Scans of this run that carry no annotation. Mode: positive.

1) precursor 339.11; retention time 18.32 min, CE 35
119.17:3
147.10:100

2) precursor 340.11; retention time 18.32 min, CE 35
147.08:73
148.11:100

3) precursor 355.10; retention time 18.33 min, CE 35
145.10:4
163.06:100

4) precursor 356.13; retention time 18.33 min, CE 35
163.32:100
164.16:77
234.58:3
258.29:4
267.95:18
283.08:4
298.42:3
310.18:5
310.92:11
314.23:4
332.12:5
338.25:24

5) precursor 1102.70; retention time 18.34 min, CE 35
339.28:8
485.30:23
486.23:18
607.22:11
647.23:29
648.29:13
665.26:100
666.36:46
891.47:10
892.42:11
1043.27:13
1044.33:14
1083.61:24
1084.54:30

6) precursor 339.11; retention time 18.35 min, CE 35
147.07:100

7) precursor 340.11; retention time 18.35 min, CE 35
147.06:78
148.04:100

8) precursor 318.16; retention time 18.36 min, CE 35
112.15:4
144.09:29
157.16:19
158.13:59
175.16:94
201.22:5
240.16:5
258.10:25
282.96:4
300.17:100
301.19:77

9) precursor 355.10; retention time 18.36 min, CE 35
145.09:4
163.07:100

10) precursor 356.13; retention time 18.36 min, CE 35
146.03:9
163.14:100
164.13:77
237.30:6
253.42:5
267.21:9
268.30:6
283.68:7
294.22:7
310.80:13
328.97:8
338.39:19
341.09:6
347.64:14

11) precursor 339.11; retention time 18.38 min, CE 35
119.20:3
147.11:100

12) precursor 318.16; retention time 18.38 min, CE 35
112.21:4
139.26:3
144.19:32
157.19:22
158.17:61
175.12:100
201.13:5
240.26:4
258.12:28
259.18:5
283.12:3
300.15:97
301.13:75

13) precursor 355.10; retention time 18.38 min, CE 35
145.14:3
163.08:100

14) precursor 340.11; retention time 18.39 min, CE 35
120.32:8
144.19:7
147.06:83
148.13:87
210.97:11
269.55:28
279.86:7
283.38:10
296.04:8
317.10:9
321.40:18
322.15:100
323.87:11
324.94:10

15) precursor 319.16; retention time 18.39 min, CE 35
144.08:27
145.18:9
157.19:22
158.14:60
159.20:11
175.19:93
176.18:18
201.19:4
240.21:5
258.08:22
259.13:13
300.11:73
301.12:100
302.14:34

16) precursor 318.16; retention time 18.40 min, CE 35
112.15:3
144.21:30
157.18:21
158.13:55
175.15:100
201.14:5
239.17:5
240.23:4
257.29:3
258.16:23
283.27:4
300.15:99
301.17:85

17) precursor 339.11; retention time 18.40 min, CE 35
147.05:100

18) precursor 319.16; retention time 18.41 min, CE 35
144.13:30
145.23:5
157.26:22
158.20:63
159.15:8
175.16:100
176.25:11
201.25:6
240.14:5
258.22:23
259.25:11
300.22:84
301.19:95
302.19:21

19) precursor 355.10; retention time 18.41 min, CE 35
145.05:3
163.10:100

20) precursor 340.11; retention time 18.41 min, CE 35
128.09:8
144.07:7
147.29:23
148.22:23
193.05:10
278.97:7
280.28:17
283.31:9
297.18:11
299.38:9
304.41:6
322.33:100
324.21:19
333.87:6

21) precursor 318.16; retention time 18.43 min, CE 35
144.14:27
157.15:22
158.13:53
175.13:100
201.20:6
240.27:5
258.09:21
259.17:3
300.11:98
301.18:83

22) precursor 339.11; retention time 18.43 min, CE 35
147.08:100

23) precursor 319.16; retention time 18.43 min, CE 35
144.08:22
145.06:7
157.13:18
158.13:55
159.14:11
175.16:85
176.16:19
201.19:5
240.31:4
258.18:15
259.19:12
300.16:62
301.16:100
302.24:35

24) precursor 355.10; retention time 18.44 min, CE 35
145.08:4
163.07:100

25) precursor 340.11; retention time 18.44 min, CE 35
147.09:92
148.09:100
280.21:5
299.16:6
307.71:4
322.15:34

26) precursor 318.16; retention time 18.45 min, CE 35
112.15:4
139.29:4
144.18:30
157.09:22
158.12:55
175.17:100
201.20:3
240.21:4
258.17:23
259.21:4
300.13:95
301.15:82

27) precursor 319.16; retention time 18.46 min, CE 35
144.10:25
145.10:13
157.11:19
158.12:61
159.12:16
175.21:81
176.19:25
201.13:4
240.28:4
258.08:16
259.12:17
300.16:51
301.16:100
302.15:50

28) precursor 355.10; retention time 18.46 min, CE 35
145.14:3
163.14:100

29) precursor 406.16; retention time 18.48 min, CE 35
259.13:100
277.07:6
388.13:13

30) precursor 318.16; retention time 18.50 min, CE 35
144.08:27
157.08:22
158.12:55
175.20:96
201.17:4
240.20:4
258.10:26
300.15:100
301.20:73

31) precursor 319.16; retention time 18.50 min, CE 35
144.12:31
145.12:8
157.16:20
158.13:65
159.21:9
175.19:100
176.20:16
201.11:5
240.24:4
258.16:22
259.15:12
300.13:85
301.14:90
302.16:29

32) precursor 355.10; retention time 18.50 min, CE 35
145.16:4
163.06:100

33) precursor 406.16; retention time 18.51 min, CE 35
259.13:100
277.05:6
388.15:14

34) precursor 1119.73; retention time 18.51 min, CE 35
698.63:57
793.60:55
812.01:49
911.16:69
985.07:100
1101.34:52

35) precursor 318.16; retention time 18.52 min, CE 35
112.15:4
139.20:3
144.15:27
157.18:17
158.22:54
175.12:100
201.17:5
239.20:4
240.09:5
258.11:28
259.10:3
283.17:3
300.16:85
301.18:80

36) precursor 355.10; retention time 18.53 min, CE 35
145.11:4
163.11:100

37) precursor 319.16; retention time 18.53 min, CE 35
144.07:28
145.15:9
157.17:22
158.15:63
159.20:12
175.16:98
176.25:19
201.14:5
240.18:5
258.12:22
259.15:14
300.13:73
301.15:100
302.22:33

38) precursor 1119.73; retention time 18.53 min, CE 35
535.34:13
597.65:100
609.42:45
617.14:29
668.36:22
702.29:30
763.33:56
787.48:48
888.25:32
1019.65:60

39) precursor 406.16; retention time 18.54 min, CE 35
259.13:100
277.13:8
388.14:14

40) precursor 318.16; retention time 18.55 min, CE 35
112.21:4
144.17:31
157.19:26
158.17:63
175.11:100
201.23:4
240.10:4
257.52:4
258.25:26
259.20:4
283.26:4
300.19:99
301.16:93

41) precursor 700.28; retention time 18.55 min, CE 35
235.04:98
271.40:5
291.14:15
323.22:19
341.05:100
357.54:13
358.79:12
442.05:4
520.06:15
548.22:6
637.29:6
654.62:9
681.52:11
685.07:8

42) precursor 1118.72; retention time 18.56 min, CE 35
887.06:100
1082.82:49

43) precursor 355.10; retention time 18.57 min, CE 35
145.17:4
163.05:100

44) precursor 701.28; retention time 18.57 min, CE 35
205.28:40
323.39:60
341.25:100
342.18:60
358.53:28
359.90:29
367.28:40
441.14:29
473.23:28
536.33:31
571.83:28
597.20:26
599.48:62
683.37:33

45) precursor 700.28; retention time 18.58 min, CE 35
204.90:10
231.41:8
234.92:100
323.30:15
324.46:7
341.14:83
358.25:9
518.52:5
519.23:7
520.16:6
619.04:5
654.75:15
678.58:4
682.34:8

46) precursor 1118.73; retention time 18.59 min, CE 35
500.26:100
681.10:29
905.58:41
1100.51:63

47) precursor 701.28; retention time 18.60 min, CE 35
234.86:44
235.95:41
263.96:43
324.21:35
341.21:100
342.10:35
357.20:35
473.38:44
518.16:84
591.16:39
618.84:55
637.49:44
653.50:62
683.51:47

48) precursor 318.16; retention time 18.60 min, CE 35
112.19:3
144.09:27
157.11:20
158.11:62
175.23:100
201.27:7
239.18:3
240.24:4
257.49:4
258.13:25
259.11:3
283.18:4
300.13:100
301.21:82

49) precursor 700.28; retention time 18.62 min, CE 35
205.10:14
234.87:100
271.14:10
323.11:17
341.16:64
357.65:6
358.58:11
434.44:6
516.48:5
519.58:12
571.38:6
625.88:5
654.05:7
673.55:7

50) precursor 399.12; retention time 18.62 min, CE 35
160.13:29
237.14:100
279.06:5

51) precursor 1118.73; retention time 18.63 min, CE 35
699.36:10
878.79:100
1091.10:16
1100.63:38

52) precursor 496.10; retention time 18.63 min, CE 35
222.19:10
271.36:11
357.02:16
375.14:14
398.78:22
419.98:17
442.81:31
449.67:100
464.92:17
476.86:16
478.20:72
478.99:90
479.61:11
487.71:12

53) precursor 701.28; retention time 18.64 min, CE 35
234.71:28
235.88:51
253.24:29
291.94:23
302.27:22
340.96:86
342.18:100
540.37:48
573.73:22
585.30:37
623.82:58
632.57:42
640.48:23
683.15:34

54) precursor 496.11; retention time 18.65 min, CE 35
222.12:8
283.40:8
300.67:11
334.10:12
375.04:32
375.80:8
398.89:82
416.18:17
418.10:17
426.53:15
449.91:17
478.05:34
478.77:100
479.46:47

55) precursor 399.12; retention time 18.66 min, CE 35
160.14:27
237.12:100
279.14:3

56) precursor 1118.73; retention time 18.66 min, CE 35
501.36:25
667.49:17
798.39:22
984.72:23
1054.35:51
1077.22:100

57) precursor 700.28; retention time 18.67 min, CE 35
234.98:100
291.15:15
323.10:25
341.01:96
341.65:16
358.77:33
409.16:14
518.98:13
520.27:18
538.09:10
625.42:23
651.77:33
682.38:38
683.08:13

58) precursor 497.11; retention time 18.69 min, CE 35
160.32:51
271.24:16
309.98:20
354.15:16
357.98:48
400.11:18
404.00:28
459.97:35
461.36:30
478.65:100
479.28:95
480.03:59
481.46:17
489.33:25

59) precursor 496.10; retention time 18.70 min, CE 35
197.21:13
220.19:8
322.34:8
357.61:13
362.00:30
372.82:9
375.30:30
398.86:100
414.66:10
452.35:23
477.12:8
478.42:30
479.11:61
480.14:12

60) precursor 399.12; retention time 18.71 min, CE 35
160.16:27
237.04:100

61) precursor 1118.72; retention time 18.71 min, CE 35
384.95:20
486.40:11
607.97:32
691.58:19
769.20:45
775.27:17
834.47:36
988.49:58
999.27:20
1086.36:100
1090.34:15
1100.54:34

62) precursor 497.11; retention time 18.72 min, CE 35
159.96:15
228.58:11
268.01:10
295.12:17
334.98:15
374.91:27
376.09:26
395.96:12
400.02:12
423.22:14
437.19:17
478.38:39
479.13:100
480.19:42

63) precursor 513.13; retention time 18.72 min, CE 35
165.78:18
203.04:40
289.16:13
314.17:26
405.67:33
439.20:10
458.94:59
504.07:100

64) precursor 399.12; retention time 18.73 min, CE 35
160.14:28
237.10:100

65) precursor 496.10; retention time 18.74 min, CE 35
240.40:6
268.22:13
271.24:8
333.06:14
339.16:19
364.89:18
375.37:15
384.02:16
398.97:63
400.29:14
477.37:14
478.58:100
479.27:71
485.33:9

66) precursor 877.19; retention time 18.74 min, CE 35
378.10:25
393.82:37
531.58:60
601.26:29
617.08:31
670.32:36
684.43:57
762.53:34
770.64:32
773.91:32
803.82:34
830.56:100
836.55:28
847.02:38

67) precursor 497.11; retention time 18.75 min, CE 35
160.16:29
252.93:13
277.45:16
335.30:24
349.88:39
375.22:24
376.02:12
385.20:15
399.88:40
436.90:30
448.68:67
478.37:77
479.17:100
480.05:63

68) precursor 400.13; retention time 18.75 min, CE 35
160.17:27
161.20:23
237.02:48
238.15:100
247.32:3
270.97:8
279.21:6
280.13:13
323.26:5
346.14:10
367.99:4
381.99:4

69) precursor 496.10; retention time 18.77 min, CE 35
237.40:3
241.20:3
271.62:6
274.12:8
332.67:4
336.10:4
364.02:7
375.11:15
398.81:31
435.69:3
478.28:100
479.19:72

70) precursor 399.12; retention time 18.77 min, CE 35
160.12:28
237.04:100

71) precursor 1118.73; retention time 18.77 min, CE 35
500.32:88
793.18:100

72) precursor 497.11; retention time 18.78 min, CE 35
160.25:22
267.20:50
305.42:28
349.96:45
375.13:53
409.60:27
414.89:28
432.95:27
442.64:22
466.14:24
477.47:46
478.60:100
479.22:71
480.21:56

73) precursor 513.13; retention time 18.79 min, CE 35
207.34:100
283.42:12
435.08:44
449.27:70
477.50:19
478.65:33

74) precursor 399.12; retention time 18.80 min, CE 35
160.13:28
237.05:100

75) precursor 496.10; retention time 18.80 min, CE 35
183.21:7
267.66:4
295.43:11
340.02:6
375.25:28
399.05:24
402.05:6
447.12:5
454.88:5
461.09:21
464.15:7
474.28:18
478.14:13
478.96:100

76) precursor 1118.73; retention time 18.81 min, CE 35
672.01:96
959.07:60
962.96:100

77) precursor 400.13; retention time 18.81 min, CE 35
160.14:21
161.14:22
223.04:5
237.07:46
238.13:100
270.97:18
278.98:3
279.97:4
314.75:4
382.35:5

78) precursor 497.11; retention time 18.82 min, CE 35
283.27:12
295.09:11
297.11:10
322.20:11
377.70:28
385.66:11
413.75:32
416.90:11
436.82:27
445.39:13
451.27:10
475.86:22
478.93:100
480.23:82

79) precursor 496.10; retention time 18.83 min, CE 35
166.55:9
295.38:10
304.19:14
316.28:17
343.45:10
375.25:19
398.52:27
399.25:8
421.34:8
422.09:9
462.88:12
464.13:10
478.21:66
479.23:100

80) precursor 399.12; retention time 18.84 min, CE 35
160.15:28
237.07:100
279.08:7

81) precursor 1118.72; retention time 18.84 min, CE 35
640.61:100
641.27:28
819.99:100
1100.37:23

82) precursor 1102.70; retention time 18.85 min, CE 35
485.33:22
486.26:24
607.32:10
647.32:26
648.39:26
665.27:100
666.32:73
892.41:11
970.42:6
971.55:6
1043.48:13
1044.41:17
1083.69:17
1084.60:37

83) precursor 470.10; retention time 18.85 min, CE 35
162.08:24
323.99:100

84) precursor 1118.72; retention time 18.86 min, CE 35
664.13:42
787.90:73
1074.66:100
1091.22:55
1100.80:12

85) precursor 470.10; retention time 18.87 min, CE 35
162.15:26
323.95:100

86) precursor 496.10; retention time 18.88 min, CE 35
352.36:10
375.27:12
381.77:9
397.14:9
398.85:34
415.42:8
448.39:13
450.38:11
455.47:11
460.01:8
468.08:14
477.59:41
479.01:100
487.01:11

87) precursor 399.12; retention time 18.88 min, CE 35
160.18:24
237.03:100
279.16:7
381.16:4

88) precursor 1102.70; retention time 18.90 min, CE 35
339.22:6
485.27:23
486.25:16
607.32:10
647.28:35
648.36:14
665.26:100
666.28:37
892.42:8
971.44:7
1043.42:16
1044.42:11
1083.54:19
1084.62:22

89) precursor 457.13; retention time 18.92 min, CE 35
277.05:8
295.06:100
319.07:7
337.08:8
361.14:18
373.08:8
403.00:21
421.10:9
439.01:63

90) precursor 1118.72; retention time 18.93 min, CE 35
679.26:8
698.53:23
919.96:15
1039.57:20
1091.64:22
1100.69:100

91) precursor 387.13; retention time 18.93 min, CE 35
369.02:100

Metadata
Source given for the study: Brassica oleracea var. capitata
Mass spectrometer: LTQ-FT (Thermo Fisher Scientific)
This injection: organism: Brassica oleracea var. capitata; tissue: leaf; cultivar: YR Seisyun; treatment: 0t compost
Project: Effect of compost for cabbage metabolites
